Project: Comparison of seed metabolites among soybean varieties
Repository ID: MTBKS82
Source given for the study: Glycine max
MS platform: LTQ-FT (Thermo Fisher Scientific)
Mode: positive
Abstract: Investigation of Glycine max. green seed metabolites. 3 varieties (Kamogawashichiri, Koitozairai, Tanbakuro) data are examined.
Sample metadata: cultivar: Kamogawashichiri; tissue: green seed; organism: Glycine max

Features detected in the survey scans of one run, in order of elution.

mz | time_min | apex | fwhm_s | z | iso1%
609.266 | 7.56 | 1.5e3 | 257 | - | -
376.019 | 7.61 | 1.3e3 | 26 | - | -
723.196 | 7.61 | 9.0e2 | 33 | - | -
360.132 | 7.70 | 1.0e3 | 26 | - | -
540.612 | 7.80 | 9.8e2 | 43 | - | -
1140.658 | 7.95 | 4.1e3 | 146 | - | -
378.016 | 7.99 | 1.3e3 | 20 | - | -
376.019 | 8.04 | 1.3e3 | 17 | - | -
235.177 | 8.09 | 1.1e3 | 89 | - | -
376.032 | 8.14 | 9.1e2 | 224 | - | -
236.184 | 8.14 | 8.6e2 | 47 | - | -
1139.654 | 8.18 | 5.8e3 | 154 | - | -
379.039 | 8.33 | 1.6e3 | 52 | - | -
380.032 | 8.38 | 4.8e3 | 53 | - | -
1119.776 | 8.48 | 8.8e2 | 33 | - | -
249.206 | 8.48 | 8.8e2 | 67 | - | -
1119.694 | 8.58 | 1.0e3 | 142 | - | -
236.184 | 8.72 | 9.2e2 | 36 | - | -
524.198 | 8.77 | 1.5e3 | 54 | - | -
376.019 | 8.77 | 1.3e3 | 60 | - | -
378.016 | 8.77 | 1.1e3 | 12 | - | -
235.180 | 8.92 | 5.2e3 | 27 | - | -
379.039 | 8.97 | 1.5e3 | 45 | - | -
552.355 | 8.97 | 9.0e2 | 101 | - | -
377.042 | 8.97 | 8.4e2 | 95 | - | -
810.896 | 9.07 | 1.2e3 | 18 | - | -
1139.701 | 9.07 | 9.5e2 | 148 | - | -
235.180 | 9.12 | 5.1e3 | 80 | - | -
378.016 | 9.17 | 1.1e3 | 30 | - | -
551.352 | 9.22 | 2.1e3 | 110 | - | -
1139.615 | 9.33 | 1.1e3 | 133 | - | -
810.395 | 9.38 | 1.2e3 | 30 | - | -
378.016 | 9.48 | 1.1e3 | 27 | - | -
1141.660 | 9.52 | 1.7e3 | 151 | 1 | 51
810.441 | 9.52 | 1.7e3 | 149 | - | -
810.850 | 9.52 | 9.6e2 | 35 | - | -
611.287 | 9.57 | 8.4e2 | 113 | - | -
236.184 | 9.62 | 8.3e2 | 71 | - | -
379.039 | 9.67 | 1.6e3 | 36 | - | -
376.019 | 9.72 | 1.1e3 | 47 | - | -
469.354 | 9.72 | 1.1e3 | 84 | - | -
210.061 | 9.91 | 7.2e3 | 8 | - | -
906.429 | 9.91 | 2.4e3 | 14 | - | -
378.016 | 9.95 | 1.0e3 | 20 | - | -
304.151 | 9.95 | 9.5e2 | 20 | - | -
380.032 | 10.15 | 4.4e3 | 44 | - | -
551.854 | 10.15 | 1.9e3 | 206 | - | -
376.019 | 10.15 | 1.1e3 | 18 | - | -
1118.773 | 10.20 | 1.3e3 | 15 | 1 | 50
810.396 | 10.25 | 9.2e2 | 18 | - | -
378.016 | 10.30 | 1.2e3 | 24 | - | -
609.268 | 10.35 | 1.3e3 | 30 | - | -
610.259 | 10.45 | 9.3e2 | 230 | - | -
236.184 | 10.45 | 9.1e2 | 77 | - | -
609.242 | 10.60 | 9.8e2 | 349 | - | -
391.284 | 10.76 | 1.6e3 | 30 | - | -
540.947 | 10.76 | 1.4e3 | 58 | - | -
376.019 | 10.76 | 1.3e3 | 30 | - | -
378.016 | 10.76 | 1.2e3 | 27 | - | -
1123.677 | 10.80 | 1.3e3 | 62 | - | -
811.920 | 10.86 | 1.8e3 | 80 | - | -
376.019 | 11.05 | 1.1e3 | 18 | - | -
1119.780 | 11.10 | 9.3e2 | 64 | - | -
322.098 | 11.20 | 2.3e3 | 14 | - | -
322.092 | 11.20 | 1.3e3 | 14 | - | -
322.117 | 11.20 | 8.6e2 | 11 | - | -
322.100 | 11.24 | 2.7e3 | 14 | - | -
322.111 | 11.24 | 2.7e3 | 14 | - | -
304.150 | 11.24 | 8.5e2 | 17 | - | -
235.182 | 11.28 | 4.1e3 | 11 | - | -
376.019 | 11.33 | 1.2e3 | 16 | - | -
1118.774 | 11.42 | 1.4e3 | 69 | - | -
1119.694 | 11.42 | 1.3e3 | 117 | - | -
469.354 | 11.47 | 1.9e3 | 63 | - | -
391.285 | 11.47 | 1.8e3 | 51 | - | -
379.039 | 11.52 | 1.6e3 | 155 | - | -
1118.814 | 11.52 | 1.1e3 | 296 | - | -
641.192 | 11.57 | 1.9e3 | 16 | - | -
376.019 | 11.57 | 1.3e3 | 19 | - | -
1102.749 | 11.57 | 1.3e3 | 257 | - | -
304.144 | 11.62 | 5.9e3 | 13 | - | -
304.157 | 11.62 | 5.8e3 | 11 | - | -
152.074 | 11.62 | 2.0e3 | 10 | - | -
1232.793 | 11.62 | 1.6e3 | 16 | - | -
173.128 | 11.62 | 1.5e3 | 11 | - | -
380.301 | 11.62 | 1.1e3 | 13 | - | -
236.184 | 11.62 | 1.1e3 | 41 | - | -
377.043 | 11.62 | 8.9e2 | 22 | - | -
474.219 | 11.66 | 3.8e3 | 16 | - | -
666.133 | 11.66 | 2.7e3 | 13 | - | -
173.128 | 11.66 | 2.2e3 | 7 | - | -
378.041 | 11.66 | 1.4e3 | 302 | - | -
611.288 | 11.66 | 1.0e3 | 70 | - | -
1146.757 | 11.74 | 1.8e3 | 124 | 1 | 75
810.392 | 11.78 | 1.4e3 | 68 | - | -
1118.689 | 11.87 | 1.6e3 | 126 | - | -
235.180 | 11.92 | 5.2e3 | 103 | - | -
540.948 | 11.92 | 1.2e3 | 32 | - | -
378.016 | 11.92 | 1.1e3 | 37 | - | -
811.374 | 11.92 | 9.7e2 | 30 | - | -
